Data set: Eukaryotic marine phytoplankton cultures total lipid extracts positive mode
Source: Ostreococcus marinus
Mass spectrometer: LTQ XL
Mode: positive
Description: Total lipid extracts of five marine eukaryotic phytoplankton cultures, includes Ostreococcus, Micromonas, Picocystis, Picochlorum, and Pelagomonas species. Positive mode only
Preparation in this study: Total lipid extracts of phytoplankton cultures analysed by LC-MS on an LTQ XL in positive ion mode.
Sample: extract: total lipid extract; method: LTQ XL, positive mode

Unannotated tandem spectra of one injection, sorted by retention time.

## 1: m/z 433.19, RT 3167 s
138.9354	999
176.9436	986
195.0262	271
295.2650	128
239.0876	35

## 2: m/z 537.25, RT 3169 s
457.2589	999
337.2808	755
519.2277	282
456.2433	145
458.3715	115
474.2694	107
518.4294	99
338.2833	94
336.3108	93
281.1078	57
520.2396	47
473.2734	46
335.2365	44
455.2224	31

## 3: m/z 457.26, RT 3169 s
138.9671	999
177.0437	967
195.0121	605
303.2587	510
155.0155	158
195.9404	149
319.2943	147
263.2209	132
285.2847	127
175.0597	103
245.2053	91
144.9880	79
149.1582	78
201.1091	75
179.0784	69
205.2442	68
159.1652	66
213.0604	63

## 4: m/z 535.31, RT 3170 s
473.2055	999
455.2230	959
335.2683	869
517.0619	414
456.3029	190
336.2329	131
454.4080	125
243.1049	94
281.0624	75
334.3007	74
518.1390	70
195.0147	65
466.8018	62
398.8820	55
200.9906	50
518.9766	47
317.1814	43
333.2198	43

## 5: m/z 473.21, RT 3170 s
160.9915	999
415.1333	229
455.1613	42
414.0823	30

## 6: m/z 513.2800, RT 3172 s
433.2289	999
313.2533	837
495.1974	222
434.2872	109
314.2955	82
432.4554	75
496.3318	35
312.1674	32

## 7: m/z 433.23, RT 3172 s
176.9753	999
139.0183	791
195.0189	247
295.2786	118

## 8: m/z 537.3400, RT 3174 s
457.2740	999
337.2999	831
519.1940	280
458.3557	201
456.2683	200
336.3051	138
474.2210	128
518.3915	126
338.3543	123
335.1690	80
520.0521	70
455.2553	62
281.0533	61
473.1600	39
400.7624	31

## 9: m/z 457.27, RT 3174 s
138.9188	999
176.9784	769
303.2061	518
195.0291	471
319.2654	176
195.9336	160
263.2682	156
154.9803	131
244.2422	93
245.0338	85
217.0357	73
227.2573	72
301.3067	60
133.0343	60
261.2081	56
163.1532	54
201.1649	54
243.2942	53

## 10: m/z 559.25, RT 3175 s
497.2568	999
479.2326	862
359.2015	685
541.0740	575
195.0238	252
496.2280	246
267.2410	175
360.2857	130
201.0728	120
480.2950	109
285.2322	80
213.0458	70
542.2291	70
495.1529	64
422.7683	54
490.8454	50
513.0336	50
489.6981	47

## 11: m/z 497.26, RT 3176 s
160.9981	999
439.2899	755
358.1570	189
455.2751	136
359.2419	104
479.4043	86
147.0400	58
437.9599	42
360.2808	40
461.4177	39
162.0638	37
338.2987	36
399.1354	36

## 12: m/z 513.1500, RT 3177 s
433.2599	999
313.2610	728
495.1110	247
432.1791	52
434.3716	39
312.2552	35

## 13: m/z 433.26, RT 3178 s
138.9722	999
176.9689	989
194.9902	280
295.1853	133
177.9181	33

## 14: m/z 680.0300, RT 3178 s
663.4844	999
662.8273	309
661.3729	120
610.7406	86
542.7170	83
612.5914	76
544.7737	49
632.7892	47
657.1651	43
622.8275	42
648.5703	41
607.2733	40
660.6738	38
413.3376	38
484.8639	38
617.3299	35
618.6086	34
564.5097	31

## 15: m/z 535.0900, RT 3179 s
455.2207	999
335.2079	844
473.2286	540
517.1948	354
454.2834	77
194.9880	76
456.2443	71
243.1851	70
334.2585	66
336.4025	48
518.1389	48
398.7785	47
317.3016	45
213.1173	43
466.8145	43
516.1823	40
472.1789	37
333.1918	36

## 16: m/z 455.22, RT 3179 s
194.9672	999
138.9859	557
243.1512	350
177.0533	243
212.9532	195
301.1382	114
173.0877	83
154.9188	81
159.0486	68
187.1350	55
261.1265	53
147.0916	52
161.1737	46
317.2043	44
163.1716	44
192.9994	41
175.1285	37
202.9925	37

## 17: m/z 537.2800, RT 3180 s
457.2556	999
337.2391	904
456.4089	345
519.2134	338
336.2242	216
458.3329	181
518.3354	164
338.3646	141
474.3524	117
455.4223	110
520.1166	93
335.2236	86
281.0924	77
473.2300	53
468.7346	47
400.8360	46
502.9451	38

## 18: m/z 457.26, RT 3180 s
138.9150	999
194.9894	774
177.0031	739
303.2790	370
155.0467	141
302.2882	138
196.0929	137
319.2429	134
244.2070	117
285.1749	96
263.3001	83
148.9837	78
189.2402	75
140.0155	68
245.1891	65
212.9596	64
161.1646	60
301.3069	56

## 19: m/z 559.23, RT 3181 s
479.1882	999
497.2371	907
359.2305	847
541.1426	595
496.3085	315
194.9581	281
267.1968	237
480.3240	152
495.2353	105
285.2262	105
542.1733	103
213.0743	93
201.0955	92
360.3196	86
490.8071	74
422.8740	66
199.1522	58
171.0377	45

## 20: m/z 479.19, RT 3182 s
195.0183	999
139.0630	222
267.2604	214
213.0655	89
341.2278	41

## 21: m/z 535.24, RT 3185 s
455.2360	999
335.2067	841
473.2506	424
517.1674	371
456.1954	156
454.4086	139
336.2812	98
243.1915	89
194.9566	59
466.7582	57
518.2400	57
317.3068	55
516.1910	51
398.8506	51
281.0910	46
472.3703	41
213.0401	40
408.8337	32

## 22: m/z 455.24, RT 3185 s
195.0568	999
138.9415	521
243.1230	461
176.9867	237
301.2554	127
213.1004	113
154.9566	72
133.0325	60
146.9685	54
299.3330	51
186.9683	49
196.0413	46
317.2836	44
201.0012	43
244.1810	40
283.2607	36
149.1411	32

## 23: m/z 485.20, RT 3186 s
405.1820	999
285.1772	690
467.1822	233
416.8145	37
286.2584	32

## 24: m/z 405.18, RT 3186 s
176.9920	999
138.9065	874
194.9981	252
267.2847	77
136.9751	36

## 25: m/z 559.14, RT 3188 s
479.1839	999
359.2266	887
497.3466	845
541.1757	735
496.2415	346
267.1135	251
194.9584	232
495.2556	130
285.2895	119
360.2904	116
201.1165	110
422.8032	93
542.2467	93
480.2087	85
212.8166	83
199.0984	52
211.1068	50
512.7764	49

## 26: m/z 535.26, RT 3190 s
455.2479	999
335.2390	833
473.3001	311
517.2230	284
456.2703	150
336.2495	127
454.2332	93
243.2196	92
334.2476	84
516.2982	67
194.9984	64
518.2605	61
317.2275	49
466.7184	38
281.0706	38
398.8681	37
333.2411	32
212.9728	32

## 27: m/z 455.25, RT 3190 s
195.0160	999
139.0240	412
243.2361	390
177.0073	199
301.3217	139
213.0454	122
317.3153	90
173.2188	83
174.9108	80
154.9250	74
261.2000	71
145.0485	58
196.0062	57
159.1307	57
302.1944	47
135.0784	43
185.0992	41
149.0792	39

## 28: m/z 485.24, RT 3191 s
405.2185	999
285.2060	695
467.2033	212
406.2766	35
286.3383	30

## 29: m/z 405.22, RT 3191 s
177.0141	999
138.9047	955
195.0067	235
267.2166	60

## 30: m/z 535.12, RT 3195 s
455.2459	999
335.2390	748
517.1693	334
473.2045	182
334.3704	104
243.2346	94
454.4030	93
516.1454	66
456.2024	64
336.2330	62
194.9691	56
398.7617	50
317.2716	45
466.7446	40
333.2087	36
472.4479	35
213.0343	34

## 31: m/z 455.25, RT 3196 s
194.9747	999
139.0142	452
243.1689	433
176.9984	305
301.3101	209
317.1902	183
213.0717	132
173.1337	119
261.0997	97
196.0103	87
158.9642	82
154.9118	81
161.0521	75
242.2725	68
145.0095	62
163.0324	59
185.2105	57
199.1639	46

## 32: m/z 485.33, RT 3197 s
405.1992	999
285.1859	719
467.1617	236
406.2116	96
286.1601	70

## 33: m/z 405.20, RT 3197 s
138.9379	999
176.9528	974
195.0457	287
267.1651	82
177.9843	44

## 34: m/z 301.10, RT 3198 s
188.9135	999
170.8879	684
171.9917	106

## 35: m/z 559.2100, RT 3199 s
359.2272	999
479.1932	967
497.2285	742
541.1565	683
496.2692	451
267.1142	249
195.0184	207
480.2663	177
495.1924	156
542.2415	153
201.2144	112
360.3045	102
422.7737	99
213.0981	98
285.2159	90
490.7609	78
211.1333	61
512.7750	61

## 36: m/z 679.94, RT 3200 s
663.3221	999
661.2776	249
612.5257	155
610.7385	148
662.3445	138
542.6675	100
669.8293	70
620.7111	64
623.4072	63
485.2567	62
544.7864	59
562.6559	56
632.8035	55
479.2988	46
413.2778	45
619.2795	43
550.7137	39
564.7961	38

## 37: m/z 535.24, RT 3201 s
455.2431	999
335.2697	776
517.1848	323
456.2016	165
473.2052	145
454.2241	125
336.3492	106
334.3052	95
243.1545	80
518.3115	65
516.1417	60
194.9835	51
317.2449	45
281.0988	42
398.9101	33
333.2285	31

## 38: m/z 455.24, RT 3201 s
194.9514	999
138.9298	465
176.9677	415
243.2374	390
301.1561	144
213.1149	117
155.0482	111
173.0700	62
159.0725	61
196.0042	58
187.2137	52
161.0918	51
147.0924	46
241.0448	41
261.2847	41
131.0083	39
175.1438	39
273.2099	36

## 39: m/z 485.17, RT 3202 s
405.1711	999
285.1895	728
467.1765	219

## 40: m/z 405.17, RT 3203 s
176.9602	999
138.9951	955
194.9484	257
267.2104	62

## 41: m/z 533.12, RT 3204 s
453.2275	999
333.2281	805
515.1212	457
241.2254	154
471.3019	131
195.0436	125
454.2129	125
470.3355	87
213.0313	70
334.2868	69
464.6733	65
516.2022	58
259.2346	54
396.8284	48
469.3882	40
161.1685	38
406.9035	35
173.0306	33

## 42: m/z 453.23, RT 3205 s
195.0494	999
138.9911	334
241.0901	240
171.0794	86
212.9744	81
185.1998	53
173.0418	47
159.0727	40
177.0524	39
299.2340	30

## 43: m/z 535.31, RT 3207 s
455.2520	999
335.2217	874
517.1901	361
454.3439	209
456.1882	186
336.2323	148
473.3487	146
334.2578	120
516.2411	89
243.1924	86
518.2613	74
194.9403	58
281.1130	51
317.2632	48
333.2394	40
213.0941	39
453.2594	39
398.7524	37

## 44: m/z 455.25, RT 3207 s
195.0047	999
139.0148	559
243.2188	396
176.9026	348
301.3689	153
317.2217	100
154.9973	97
196.0710	96
213.0881	94
147.0461	88
261.2296	75
145.0929	75
189.1435	67
173.1642	62
161.0095	62
187.1244	59
242.1679	54
201.2013	50

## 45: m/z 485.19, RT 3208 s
405.1802	999
285.2020	662
467.1834	205

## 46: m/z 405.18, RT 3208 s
138.9940	999
177.0063	994
195.0713	301
267.1859	119

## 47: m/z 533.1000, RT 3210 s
453.2246	999
333.2337	674
515.1287	436
241.2141	140
454.2964	102
471.2069	93
470.1903	78
195.0517	67
259.1916	53
334.1946	50
212.9579	49
516.1580	37
200.9550	33
171.1284	32
315.2872	31
464.7145	31

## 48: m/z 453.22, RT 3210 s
195.0290	999
138.9955	299
241.1862	294
213.0005	118
171.1712	66
149.1889	42
145.0181	41
176.8634	41
185.2122	40
159.1514	34

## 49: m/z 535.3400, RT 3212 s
455.2339	999
335.2390	905
517.2352	341
454.2383	258
456.2462	204
334.2703	148
336.3358	143
516.2361	108
473.2812	96
518.2640	72
243.3063	72
195.0126	71
333.1786	67
317.1931	57
453.2120	54
281.0512	45
519.0415	38
398.7888	35

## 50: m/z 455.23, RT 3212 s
194.9435	999
138.9959	446
176.9785	289
243.2288	248
301.2557	155
196.0241	151
213.0053	142
154.8711	133
242.1672	125
317.2852	93
171.2004	74
145.1388	62
159.0954	62
187.1624	61
133.0296	58
197.1084	55
131.0747	48
147.0546	48

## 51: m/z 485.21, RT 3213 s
405.2122	999
285.1835	679
467.1741	209

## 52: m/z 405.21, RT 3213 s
176.9547	999
138.9490	940
195.0710	265
267.2584	87
211.1774	34

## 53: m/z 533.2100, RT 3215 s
453.1976	999
333.2019	759
515.1641	412
241.1230	182
454.2900	131
470.2482	131
194.9630	89
471.2399	81
334.2135	76
516.1862	66
213.0340	61
259.2593	49
201.0251	42
464.8239	39
396.7761	31
161.1313	31
315.1765	30
469.1543	30

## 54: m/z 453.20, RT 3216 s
195.0311	999
138.9389	263
241.2272	259
213.0657	170
171.1337	72
185.1855	59
145.0166	47
187.0823	46
199.0791	43
161.1170	38
130.9966	32

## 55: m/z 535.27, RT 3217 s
455.1969	999
335.2513	831
517.1630	367
454.2408	272
334.2881	213
456.2377	142
336.2949	138
516.1876	131
473.1913	98
453.2087	84
333.1815	82
243.1858	67
518.2535	61
317.3192	59
195.0695	53
281.0372	45
398.8885	42
212.9783	42

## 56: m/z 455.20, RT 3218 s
195.0510	999
138.9831	471
176.9721	403
243.2698	285
301.3137	218
196.0858	153
213.0256	145
154.9903	109
242.2397	93
185.1420	83
175.0686	71
317.2298	68
133.0314	67
172.9516	67
261.2238	67
147.0067	59
199.1326	51
131.0460	49

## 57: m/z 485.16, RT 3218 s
405.1665	999
285.1808	689
467.1295	209

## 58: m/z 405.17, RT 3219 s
177.0150	999
139.0019	964
195.0187	253
267.2691	80
137.0442	35

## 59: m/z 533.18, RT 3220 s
453.2025	999
333.2177	676
515.1708	433
241.2106	170
470.2737	90
195.0430	88
454.3145	87
334.1402	74
213.0004	54
471.2275	50
516.2841	50
259.2358	46
200.9882	36
161.0775	33

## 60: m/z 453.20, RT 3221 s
194.9587	999
138.9784	327
241.1263	324
213.0932	120
177.0728	44
199.1251	41
187.0672	33
161.0538	33
155.1446	31
171.1364	30
